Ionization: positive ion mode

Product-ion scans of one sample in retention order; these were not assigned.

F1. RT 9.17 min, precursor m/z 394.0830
strong (>30%): 292.9839 293.9916 305.9932 376.0722
medium (5-30%): 88.9544 169.9789 178.9816 207.0008 209.1184 220.9918 222.9545 223.9619 250.9449 251.9574 252.9635 291.9750 294.9813 320.0100 334.0253 348.0771 377.0746 378.0702

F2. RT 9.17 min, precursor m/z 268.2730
strong (>30%): 86.1008 268.2728
weak (<5%): 87.1026 112.0806 142.1298

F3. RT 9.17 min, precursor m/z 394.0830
strong (>30%): 292.9844 305.9929 376.0737
medium (5-30%): 88.9561 141.9812 169.9795 178.9818 206.9994 209.1180 220.9936 222.9549 223.9604 250.9460 251.9572 252.9675 291.9782 293.9904 294.9848 306.9957 320.0066 334.0232 377.0745

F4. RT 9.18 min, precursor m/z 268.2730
strong (>30%): 86.1012 268.2737
medium (5-30%): 69.0743 84.0867 87.1050
weak (<5%): 95.0888 112.0855 140.1130 142.1288 156.1455 170.1591

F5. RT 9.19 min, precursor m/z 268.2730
strong (>30%): 86.1007 268.2719
medium (5-30%): 87.1026 156.1423
weak (<5%): 69.0729 84.0849 142.1302

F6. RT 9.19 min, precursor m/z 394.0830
strong (>30%): 292.9833 293.9887 305.9919 376.0725
medium (5-30%): 139.9658 141.9854 169.9779 206.9971 209.1155 220.9935 222.9516 223.9602 224.9715 232.0084 251.9551 252.9627 291.9743 294.9818 320.0092 334.0266 377.0757 378.0687

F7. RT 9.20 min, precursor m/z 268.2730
strong (>30%): 86.0999 268.2725
medium (5-30%): 87.1019 156.1439
weak (<5%): 84.0840 91.0577 112.0826 140.1129 168.0773

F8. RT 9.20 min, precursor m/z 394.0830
strong (>30%): 252.9644 292.9828 293.9865 305.9917 376.0718
medium (5-30%): 169.9783 206.9970 209.1167 220.9917 222.9508 223.9596 224.9665 232.0079 250.9468 251.9560 291.9769 294.9823 306.9938 309.0596 320.0098 334.0261 377.0760

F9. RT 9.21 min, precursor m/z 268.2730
strong (>30%): 86.1014 268.2737
medium (5-30%): 69.0747 84.0848 87.1052 129.0751 156.1458
weak (<5%): 81.0689 142.1223 154.9976

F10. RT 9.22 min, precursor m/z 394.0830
strong (>30%): 292.9825 305.9916 376.0716
medium (5-30%): 141.9848 169.9791 207.0034 209.1175 220.9904 222.9536 225.9745 250.9481 251.9583 252.9627 291.9759 293.9877 294.9804 297.0653 306.9991 320.0081 334.0241 377.0762 378.0704

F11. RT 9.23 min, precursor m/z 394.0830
strong (>30%): 252.9668 292.9839 293.9908 305.9940 376.0723
medium (5-30%): 88.9556 141.9823 169.9787 206.9987 209.1203 220.9943 222.9539 250.9492 251.9577 262.9706 291.9757 294.9836 306.9940 320.0081 334.0251 348.0761 377.0700

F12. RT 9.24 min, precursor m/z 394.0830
strong (>30%): 292.9846 293.9844 305.9912 376.0741
medium (5-30%): 88.9545 139.9662 168.9710 169.9804 178.9803 206.9991 209.1168 220.9924 223.9584 250.9470 251.9569 252.9651 291.9756 294.9794 320.0120 334.0265 377.0759 378.0741

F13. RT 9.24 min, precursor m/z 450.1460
strong (>30%): 292.9839 305.9919 390.0894 406.1198
medium (5-30%): 141.9848 250.9512 251.9566 252.9649 266.9781 291.9739 293.9912 294.9824 306.9980 320.0114 334.0229 348.0427 364.1051 388.1071 391.0928 392.0835 407.1212 408.1196

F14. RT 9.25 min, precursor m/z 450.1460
strong (>30%): 305.9937 390.0887 406.1195
medium (5-30%): 141.9834 248.9710 250.9480 251.9545 252.9660 266.9808 291.9761 292.9840 293.9896 306.9959 320.0096 334.0216 348.0431 364.1061 388.1083 391.0953 392.0840 407.1238 408.1164

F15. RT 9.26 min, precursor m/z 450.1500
strong (>30%): 292.9828 390.0886 406.1210
medium (5-30%): 141.9834 252.9644 266.9785 267.9847 291.9772 293.9881 294.9845 305.9924 306.9954 320.0086 334.0246 348.0398 364.1093 388.1077 391.0940 392.0829 407.1210 408.1209 432.1376

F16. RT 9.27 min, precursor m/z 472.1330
strong (>30%): 428.1017
medium (5-30%): 129.0772 227.1834 376.0654 390.0853 429.1077 430.0922 472.1327
weak (<5%): 78.0483 91.0639 131.0954 133.1044 148.0829 158.1088 171.1217 206.1157 216.9961 377.0837 397.4420 416.8476

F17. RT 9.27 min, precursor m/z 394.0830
strong (>30%): 252.9619 291.9796 292.9847 293.9897 305.9930 376.0719
medium (5-30%): 88.9549 141.9808 169.9819 207.0013 209.1207 220.9895 223.9615 238.9839 250.9548 251.9571 264.9830 294.9840 334.0221 348.0795 377.0755 378.0728

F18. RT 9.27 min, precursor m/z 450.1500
strong (>30%): 292.9843 390.0884 406.1201
medium (5-30%): 141.9831 220.9912 224.9667 250.9491 252.9643 266.9788 291.9743 293.9902 305.9918 306.9980 320.0076 334.0253 348.0415 364.1075 388.1052 391.0929 392.0882 407.1201 408.1144

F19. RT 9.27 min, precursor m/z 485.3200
strong (>30%): 374.0894 443.1512 467.1231 467.1504 468.1468
medium (5-30%): 308.3053 348.0361 350.0766 350.1853 374.1169 375.0889 376.0876 381.0373 382.0498 390.0829 395.0605 402.0518 409.1568 444.1519 445.1604 458.1672 469.1664

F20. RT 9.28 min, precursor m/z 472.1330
strong (>30%): 428.1017
medium (5-30%): 86.0980 95.0885 105.0665 159.1267 390.0844 429.1030 430.0982 458.1108
weak (<5%): 67.0197 93.0734 109.0936 161.1405 213.0770 223.1501 249.0322 281.3278 326.9078 356.8807 385.0520 417.8324 428.1573

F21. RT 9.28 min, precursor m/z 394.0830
strong (>30%): 251.9553 292.9857 293.9892 305.9932 376.0723
medium (5-30%): 168.9725 178.9783 207.0010 209.1197 220.9927 223.9611 250.9472 252.9654 262.9706 291.9762 294.9908 306.9944 307.9863 320.0101 348.0762 377.0712 378.0721

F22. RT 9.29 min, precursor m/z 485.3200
strong (>30%): 374.0866 443.1500 444.1599 467.1540 468.1535
medium (5-30%): 95.0900 117.0667 160.1209 219.0143 264.2088 364.0984 376.1000 382.0518 383.2848 390.0938 391.1280 409.1579 410.1673 418.1110 435.1631 445.1507 468.2018

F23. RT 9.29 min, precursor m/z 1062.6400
strong (>30%): 1062.6433
medium (5-30%): 725.4055 818.4603 949.5502
weak (<5%): 409.2344 463.2715 481.2246 481.2768 499.2349 612.3176 613.3239 675.4301 720.4546 726.4053 728.5089 746.4713 800.5087 801.5040 819.4614 836.4689 950.5536 990.6617

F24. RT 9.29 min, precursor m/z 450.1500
strong (>30%): 292.9819 305.9917 390.0878 406.1201
medium (5-30%): 250.9500 252.9611 266.9835 290.9985 291.9821 293.9860 306.9968 307.9911 320.0052 334.0246 348.0385 364.1102 388.1081 391.0925 392.0878 407.1274 408.1208 432.1402

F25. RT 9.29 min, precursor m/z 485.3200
strong (>30%): 443.1518 467.1534
medium (5-30%): 119.0775 292.9857 304.0001 374.0943 375.0930 375.4342 376.1059 377.0978 381.0350 382.0504 390.0894 395.0627 406.1481 409.1631 441.3228 444.1485 445.1567 457.1642 468.1522 469.1450

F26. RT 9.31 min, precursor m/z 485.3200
strong (>30%): 443.1524 467.1537 468.1548
medium (5-30%): 91.0596 93.0717 118.0698 160.0808 161.0882 299.2549 305.9814 334.0100 350.0988 374.0897 375.0822 376.1099 382.0470 395.0604 409.1650 444.1665 445.1442 457.1685 469.1542

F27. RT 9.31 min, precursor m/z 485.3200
strong (>30%): 374.0905 443.1523 467.1516
medium (5-30%): 118.0698 166.0777 293.9863 309.0621 350.0825 375.0919 376.0910 382.0475 383.0689 390.0849 395.0629 402.0810 409.1592 410.1732 444.1589 445.1473 451.1747 468.1591 469.1447

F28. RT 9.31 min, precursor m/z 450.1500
strong (>30%): 292.9839 305.9930 390.0884 406.1197
medium (5-30%): 141.9817 251.9559 252.9634 266.9791 291.9746 293.9873 294.9859 306.9970 320.0062 334.0222 348.0424 364.1089 388.1081 391.0900 392.0859 407.1225 408.1180 432.1359

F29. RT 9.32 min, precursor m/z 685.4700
strong (>30%): 86.1008 199.1860 201.1290 227.1817 328.1949
medium (5-30%): 72.0844 137.0150 183.1204 185.1739 200.1841 215.1071 228.1858 229.1271 280.1797 282.2465 295.2478 296.3387 297.2028 342.2135 343.2088 378.2722 441.2763

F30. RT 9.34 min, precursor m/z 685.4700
strong (>30%): 86.1008 199.1871 201.1314 227.1823
medium (5-30%): 87.1055 154.1682 183.1183 185.1715 200.1921 202.1369 209.1652 213.1654 215.1087 228.1838 229.1262 245.1901 253.2355 267.2502 310.1868 328.1988 342.2125 396.2701
